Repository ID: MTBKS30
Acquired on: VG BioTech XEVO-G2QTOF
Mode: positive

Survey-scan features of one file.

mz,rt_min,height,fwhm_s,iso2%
224.167,6.21,1.9e2,3,-
609.151,6.21,1.8e2,1,-
171.149,6.21,1.8e2,2,-
169.117,6.21,1.1e2,1,-
511.195,6.22,2.6e2,4,-
90.505,6.22,2.3e2,3,-
139.110,6.22,1.4e2,1,-
226.183,6.22,2.7e2,1,-
355.098,6.22,1.5e2,2,-
113.963,6.22,1.1e2,2,-
226.178,6.22,2.4e2,1,-
676.231,6.22,1.3e2,1,-
141.959,6.22,1.2e2,1,-
609.161,6.23,1.1e2,3,-
171.143,6.23,1.1e2,1,-
148.063,6.24,1.2e2,2,-
1083.022,6.24,1.0e2,3,-
182.981,6.24,2.5e2,1,-
295.226,6.24,1.6e2,2,-
186.956,6.25,2.7e2,6,-
1083.043,6.25,1.9e2,1,-
186.980,6.25,1.6e2,1,-
154.991,6.25,1.5e2,3,-
224.161,6.25,1.5e2,2,-
149.929,6.25,1.1e2,2,-
153.129,6.26,2.5e2,1,-
128.951,6.26,2.2e2,2,-
1262.880,6.26,1.1e2,2,-
1263.533,6.26,1.0e2,2,-
675.215,6.26,2.3e2,1,-
147.932,6.26,2.1e2,1,-
158.002,6.27,1.6e2,4,-
184.984,6.27,2.2e2,2,-
89.505,6.27,1.2e2,4,-
400.360,6.27,1.1e2,1,-
113.017,6.27,1.8e2,3,-
169.123,6.27,1.6e2,1,-
153.127,6.28,2.6e2,5,-
171.137,6.28,1.7e2,1,-
1082.597,6.28,1.4e2,2,-
188.959,6.28,1.4e2,2,-
565.218,6.28,1.2e2,3,-
139.987,6.28,1.9e2,2,-
708.386,6.28,1.7e2,1,-
133.102,6.28,1.5e2,1,-
223.992,6.28,1.5e2,2,-
239.162,6.28,1.4e2,1,-
185.152,6.28,1.3e2,6,-
130.967,6.28,2.4e2,6,-
171.145,6.28,1.6e2,0,-
182.981,6.28,1.3e2,1,-
195.137,6.28,1.2e2,1,-
947.544,6.28,1.2e2,2,-
223.165,6.29,1.5e2,3,-
188.962,6.29,1.3e2,2,-
224.171,6.29,1.2e2,1,-
195.998,6.29,1.2e2,2,-
112.518,6.30,1.4e2,5,-
156.966,6.30,1.3e2,3,-
184.987,6.32,2.3e2,3,-
708.377,6.32,1.9e2,1,-
163.036,6.32,1.3e2,3,-
295.219,6.33,2.8e2,3,-
572.250,6.33,2.8e2,4,-
423.288,6.33,1.6e2,3,-
219.177,6.33,1.6e2,2,-
209.159,6.33,1.0e2,3,-
171.996,6.33,2.1e2,2,-
545.220,6.34,2.5e2,4,-
171.139,6.34,2.0e2,3,-
195.994,6.34,1.4e2,1,-
253.180,6.34,1.2e2,1,-
184.982,6.34,2.7e2,2,-
510.173,6.35,1.9e2,2,-
197.155,6.35,1.7e2,2,-
158.005,6.35,1.3e2,2,-
111.523,6.35,1.5e2,1,-
511.196,6.35,1.3e2,3,-
151.111,6.35,1.0e2,1,-
565.154,6.36,2.8e2,3,-
130.048,6.36,1.4e2,1,-
171.990,6.36,1.2e2,1,-
139.113,6.36,1.2e2,2,-
182.985,6.36,2.6e2,2,-
545.211,6.36,1.3e2,1,-
111.520,6.36,2.3e2,2,-
155.105,6.36,2.0e2,1,-
509.189,6.37,2.9e2,2,-
90.505,6.37,2.8e2,1,-
163.038,6.37,1.8e2,2,-
186.957,6.37,1.8e2,1,-
171.147,6.37,1.4e2,2,-
188.960,6.37,1.2e2,1,-
147.930,6.37,1.7e2,2,-
544.281,6.37,1.2e2,3,-
223.165,6.37,1.0e2,3,-
186.982,6.38,1.3e2,3,-
130.967,6.38,2.3e2,3,-
158.005,6.38,1.1e2,2,-
529.214,6.38,2.1e2,1,-
511.192,6.38,2.0e2,1,-
185.148,6.38,1.9e2,2,-
481.217,6.38,1.8e2,2,-
511.202,6.39,2.1e2,1,-
529.202,6.39,1.5e2,2,-
148.059,6.39,1.2e2,2,-
139.987,6.39,2.3e2,3,-
516.259,6.39,2.8e2,2,-
195.990,6.39,1.4e2,2,-
149.931,6.39,1.1e2,4,-
544.290,6.40,1.5e2,3,-
90.505,6.40,2.3e2,2,-
155.105,6.40,1.7e2,2,-
509.174,6.40,1.4e2,1,-
154.991,6.40,1.4e2,5,-
295.220,6.40,1.2e2,1,-
537.188,6.41,2.0e2,2,-
184.988,6.41,2.5e2,3,-
111.523,6.41,1.8e2,3,-
293.210,6.41,1.3e2,2,-
156.987,6.41,1.1e2,2,-
566.223,6.42,2.4e2,3,-
188.955,6.42,1.5e2,2,-
567.216,6.42,1.3e2,2,-
102.033,6.42,1.1e2,1,-
171.142,6.42,1.5e2,1,-
182.980,6.42,1.4e2,2,-
516.255,6.42,1.9e2,2,-
153.126,6.43,2.9e2,8,-
130.048,6.43,1.5e2,4,-
223.169,6.43,1.2e2,7,-
516.229,6.43,1.2e2,2,-
566.206,6.44,2.9e2,1,-
147.932,6.44,1.2e2,3,-
185.158,6.44,1.1e2,2,-
515.225,6.44,3.2e2,4,-
169.977,6.44,2.8e2,4,-
90.509,6.44,2.3e2,2,-
246.155,6.44,2.1e2,2,-
135.115,6.44,1.5e2,2,-
674.224,6.44,1.5e2,3,-
195.994,6.44,1.4e2,2,-
197.154,6.44,1.2e2,2,-
130.008,6.44,1.1e2,2,-
309.203,6.44,1.1e2,1,-
186.953,6.45,2.3e2,3,-
171.139,6.45,1.8e2,2,-
102.033,6.45,1.1e2,2,-
295.227,6.45,2.1e2,3,-
223.988,6.45,1.5e2,2,-
182.984,6.45,2.2e2,1,-
183.137,6.46,1.2e2,2,-
554.260,6.46,2.4e2,1,-
94.044,6.46,1.7e2,1,-
293.206,6.46,1.0e2,5,-
443.322,6.46,2.1e2,2,-
113.016,6.46,1.6e2,1,-
156.991,6.46,1.4e2,4,-
128.947,6.47,2.1e2,2,-
158.000,6.47,1.5e2,2,-
590.208,6.47,2.3e2,4,-
171.134,6.47,1.1e2,2,-
535.239,6.48,3.7e2,5,-
425.300,6.48,3.1e2,3,-
691.367,6.48,3.0e2,2,-
553.259,6.48,2.3e2,2,-
199.178,6.48,1.8e2,2,-
141.983,6.48,1.3e2,3,-
199.987,6.48,1.4e2,8,-
443.312,6.48,2.9e2,4,-
223.991,6.48,1.6e2,1,-
171.995,6.48,1.3e2,4,-
408.302,6.48,1.2e2,3,-
128.951,6.49,2.6e2,3,-
91.503,6.49,1.2e2,5,-
185.153,6.49,1.1e2,3,-
425.309,6.49,2.3e2,5,-
111.522,6.49,2.0e2,4,-
190.956,6.49,1.3e2,3,-
246.152,6.52,3.1e2,4,-
153.127,6.52,3.0e2,4,-
566.209,6.52,1.3e2,3,-
171.147,6.52,1.1e2,2,-
407.300,6.52,1.0e2,1,-
89.506,6.53,1.2e2,2,-
163.036,6.54,1.3e2,2,-
158.001,6.54,1.5e2,2,-
293.209,6.54,1.2e2,1,-
156.987,6.54,1.1e2,2,-
295.221,6.55,1.6e2,1,-
169.976,6.55,2.8e2,3,-
167.142,6.55,1.2e2,2,-
186.957,6.56,1.8e2,4,-
149.930,6.56,1.2e2,2,-
128.946,6.56,1.8e2,1,-
182.962,6.56,1.8e2,2,-
195.995,6.56,1.2e2,1,-
295.225,6.57,2.9e2,2,-
90.507,6.57,2.6e2,2,-
171.994,6.57,1.4e2,1,-
154.989,6.57,1.3e2,3,-
147.933,6.57,1.2e2,2,-
158.005,6.57,1.8e2,3,-
223.987,6.57,1.2e2,4,-
253.178,6.57,1.5e2,2,-
267.195,6.57,1.2e2,2,-
139.987,6.58,1.9e2,4,-
183.139,6.58,1.2e2,4,-
149.934,6.58,1.0e2,4,-
188.957,6.59,2.0e2,1,-
130.964,6.60,1.9e2,7,-
450.198,6.60,1.1e2,3,-
334.086,6.61,2.7e2,4,-
556.250,6.61,1.7e2,4,-
139.111,6.61,1.3e2,5,-
186.979,6.61,1.2e2,7,-
565.131,6.61,1.1e2,4,-
316.101,6.62,2.0e2,3,-
568.220,6.62,1.4e2,4,-
556.259,6.62,1.4e2,4,-
223.990,6.62,1.1e2,3,-
449.194,6.62,3.1e2,3,-
316.111,6.62,1.9e2,6,-
148.056,6.63,1.3e2,4,-
509.167,6.64,2.7e2,3,-
128.948,6.64,1.2e2,3,-
535.234,6.65,2.9e2,4,-
113.016,6.68,1.5e2,3,-
171.144,6.68,1.4e2,4,-
169.972,6.69,1.5e2,4,-
140.993,6.69,1.3e2,4,-
467.254,6.69,1.2e2,4,-
185.153,6.69,1.1e2,4,-
163.039,6.69,1.4e2,3,-
89.505,6.69,1.2e2,8,-
186.953,6.69,2.9e2,4,-
154.990,6.69,1.5e2,4,-
188.955,6.70,1.1e2,3,-
112.519,6.70,1.7e2,1,-
199.170,6.70,1.4e2,2,-
349.184,6.70,1.0e2,2,-
223.170,6.70,1.1e2,3,-
197.150,6.70,1.1e2,5,-
128.950,6.71,1.7e2,2,-
131.531,6.71,1.2e2,2,-
186.957,6.71,1.8e2,5,-
182.960,6.71,1.0e2,1,-
91.503,6.71,2.2e2,1,-
449.109,6.71,1.2e2,2,-
147.929,6.71,1.1e2,2,-
156.989,6.72,1.4e2,1,-
139.988,6.73,2.6e2,3,-
606.234,6.73,1.2e2,2,-
190.954,6.73,1.1e2,2,-
90.505,6.73,2.6e2,8,-
112.520,6.73,1.8e2,1,-
130.968,6.73,1.7e2,3,-
171.150,6.73,1.1e2,3,-
186.983,6.73,1.4e2,2,-
151.034,6.73,1.2e2,2,-
241.180,6.73,1.1e2,2,-
293.209,6.73,1.7e2,3,-
185.151,6.73,1.2e2,1,-
195.993,6.73,1.2e2,2,-
295.226,6.74,2.6e2,1,-
541.225,6.74,1.3e2,3,-
139.111,6.74,1.0e2,5,-
527.188,6.74,2.8e2,2,-
224.167,6.74,2.2e2,1,-
547.200,6.74,1.4e2,2,-
308.091,6.74,1.4e2,2,-
131.532,6.74,1.2e2,2,-
102.033,6.75,1.1e2,4,-
141.984,6.75,1.4e2,3,-
90.502,6.75,1.9e2,2,-
169.977,6.76,2.6e2,8,-
171.141,6.76,1.5e2,2,-
186.981,6.77,1.3e2,1,-
149.929,6.77,1.1e2,2,-
527.194,6.77,2.4e2,3,-
158.002,6.77,2.0e2,1,-
293.211,6.77,1.4e2,2,-
182.964,6.77,1.0e2,3,-
295.227,6.77,2.3e2,1,-
130.050,6.77,1.2e2,3,-
158.004,6.78,2.0e2,1,-
91.504,6.78,1.7e2,2,-
171.990,6.78,1.2e2,3,-
184.985,6.78,3.5e2,2,-
182.985,6.79,1.9e2,2,-
149.932,6.79,1.4e2,4,-
128.951,6.79,1.0e2,3,-
156.988,6.79,1.3e2,3,-
228.199,6.79,1.2e2,2,-
211.169,6.79,1.2e2,2,-
186.953,6.80,1.9e2,2,-
223.987,6.80,1.2e2,1,-
186.986,6.80,1.2e2,3,-
156.991,6.81,1.2e2,2,-
155.106,6.81,1.0e2,2,-
167.997,6.82,1.3e2,4,-
141.984,6.82,1.1e2,4,-
293.217,6.82,1.5e2,4,-
130.008,6.82,1.0e2,1,-
182.964,6.82,1.6e2,1,-
519.204,6.83,2.6e2,2,-
153.127,6.83,2.2e2,2,-
183.140,6.83,2.1e2,1,-
171.150,6.83,1.3e2,2,-
197.152,6.83,1.2e2,2,-
148.058,6.83,1.0e2,3,-
586.233,6.83,3.0e2,4,-
155.108,6.83,2.7e2,3,-
565.206,6.83,2.6e2,4,-
112.519,6.83,1.7e2,1,-
89.505,6.83,1.4e2,1,-
113.019,6.83,1.1e2,5,-
295.228,6.83,2.5e2,3,-
111.523,6.83,1.9e2,4,-
253.218,6.83,1.1e2,4,-
614.265,6.83,1.0e2,4,-
128.951,6.83,1.9e2,3,-
188.958,6.83,1.4e2,6,-
393.244,6.83,1.3e2,3,-
510.179,6.84,2.2e2,3,-
607.153,6.84,2.2e2,3,-
154.991,6.84,1.2e2,4,-
566.217,6.86,1.6e2,4,-
251.137,6.87,1.9e2,4,-
175.150,6.87,1.0e2,4,-
156.994,6.88,1.1e2,1,-
130.050,6.88,1.9e2,2,-
223.987,6.88,1.5e2,3,-
156.988,6.88,1.4e2,4,-
184.984,6.88,3.3e2,5,-
186.955,6.88,2.0e2,4,-
149.933,6.88,1.3e2,3,-
171.138,6.88,1.2e2,2,-
295.232,6.89,2.0e2,1,-
153.092,6.89,1.4e2,2,-
193.157,6.89,1.3e2,2,-
689.361,6.89,1.5e2,2,-
131.534,6.89,1.0e2,2,-
148.060,6.90,1.5e2,3,-
175.146,6.91,1.3e2,2,-
113.018,6.91,1.2e2,2,-
181.123,6.91,3.2e2,2,-
130.966,6.91,2.2e2,2,-
211.167,6.91,1.9e2,4,-
147.929,6.91,1.5e2,2,-
441.292,6.91,1.1e2,2,-
197.157,6.91,1.0e2,2,-
175.150,6.91,1.6e2,1,-
295.223,6.91,1.5e2,2,-
169.979,6.91,1.4e2,2,-
149.929,6.92,1.7e2,3,-
253.214,6.92,1.3e2,3,-
209.154,6.92,1.2e2,2,-
139.986,6.92,2.5e2,3,-
171.149,6.92,1.5e2,4,-
199.130,6.92,1.1e2,1,-
181.121,6.92,2.7e2,2,-
211.172,6.92,1.7e2,2,-
102.032,6.93,1.4e2,2,-
199.168,6.93,1.0e2,3,-
111.521,6.93,2.5e2,4,-
158.148,6.93,1.8e2,1,-
167.143,6.93,1.1e2,2,-
139.988,6.94,2.6e2,2,-
171.992,6.94,1.7e2,2,-
182.985,6.94,1.7e2,1,-
223.984,6.94,1.2e2,2,-
184.987,6.95,2.7e2,4,-
193.157,6.95,1.4e2,2,-
113.013,6.95,1.4e2,2,-
183.135,6.95,1.3e2,4,-
112.519,6.95,1.3e2,4,-
301.282,6.95,1.7e2,2,-
224.166,6.95,1.6e2,1,-
130.051,6.95,1.5e2,1,-
141.981,6.96,1.5e2,3,-
90.505,6.96,3.3e2,1,-
169.978,6.96,2.7e2,1,-
184.981,6.96,2.1e2,3,-
533.213,6.96,1.3e2,1,-
153.124,6.97,1.7e2,2,-
153.129,6.97,1.6e2,2,-
228.198,6.98,3.1e2,4,-
195.991,6.98,1.7e2,2,-
130.047,6.98,1.4e2,3,-
182.980,6.98,1.5e2,1,-
533.223,6.98,1.2e2,2,-
141.984,6.98,1.5e2,6,-
147.933,6.99,1.2e2,2,-
91.506,6.99,1.1e2,2,-
199.167,6.99,1.4e2,4,-
154.990,6.99,1.2e2,5,-
223.985,6.99,1.1e2,2,-
111.523,6.99,2.3e2,1,-
130.967,7.00,1.7e2,2,-
